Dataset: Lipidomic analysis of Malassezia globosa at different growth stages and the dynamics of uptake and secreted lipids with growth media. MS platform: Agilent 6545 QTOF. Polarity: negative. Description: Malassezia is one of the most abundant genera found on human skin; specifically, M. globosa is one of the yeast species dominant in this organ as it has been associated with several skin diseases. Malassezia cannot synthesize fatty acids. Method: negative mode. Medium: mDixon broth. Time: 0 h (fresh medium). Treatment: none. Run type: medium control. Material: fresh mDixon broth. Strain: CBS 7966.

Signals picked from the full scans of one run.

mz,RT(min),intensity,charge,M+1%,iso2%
484.277,7.54,6.0e3,-,-,-
692.516,7.54,5.6e3,-,-,-
409.279,7.54,5.0e3,-,-,-
130.996,7.54,4.7e3,-,-,-
381.234,7.54,4.6e3,-,-,-
353.252,7.54,4.1e3,1,27,-
425.259,7.54,3.7e3,-,-,-
369.264,7.54,3.1e3,-,-,-
426.255,7.54,3.0e3,-,-,-
282.253,7.54,2.9e5,1,11,1
325.186,7.54,5.9e4,1,19,5
311.170,7.54,4.0e4,1,21,6
563.507,7.54,4.0e4,1,41,8
677.519,7.54,3.3e4,1,40,20
440.270,7.54,2.9e4,-,-,-
871.761,7.54,2.5e4,1,58,19
649.507,7.54,2.4e4,1,43,13
413.255,7.54,2.1e4,-,-,-
676.521,7.54,2.0e4,-,-,-
635.509,7.54,1.7e4,1,41,9
293.179,7.54,1.4e4,1,16,5
721.527,7.54,1.2e4,1,34,14
648.509,7.54,1.2e4,-,-,-
720.529,7.54,1.0e4,-,-,-
439.273,7.54,8.0e3,-,-,-
337.206,7.54,7.9e3,1,25,-
915.768,7.54,7.4e3,1,50,17
133.012,7.54,7.2e3,-,-,-
414.265,7.54,6.4e3,-,-,-
421.228,7.54,6.1e3,-,-,-
870.764,7.54,5.9e3,-,-,-
693.551,7.54,4.6e3,1,52,25
634.513,7.54,4.5e3,-,-,-
483.278,7.54,4.5e3,-,-,-
309.175,7.54,4.0e3,1,26,-
455.265,7.54,3.8e3,-,-,-
105.017,7.54,3.7e3,-,-,-
427.251,7.54,3.7e3,-,-,-
456.281,7.54,3.7e3,-,-,-
367.249,7.54,3.5e3,-,-,-
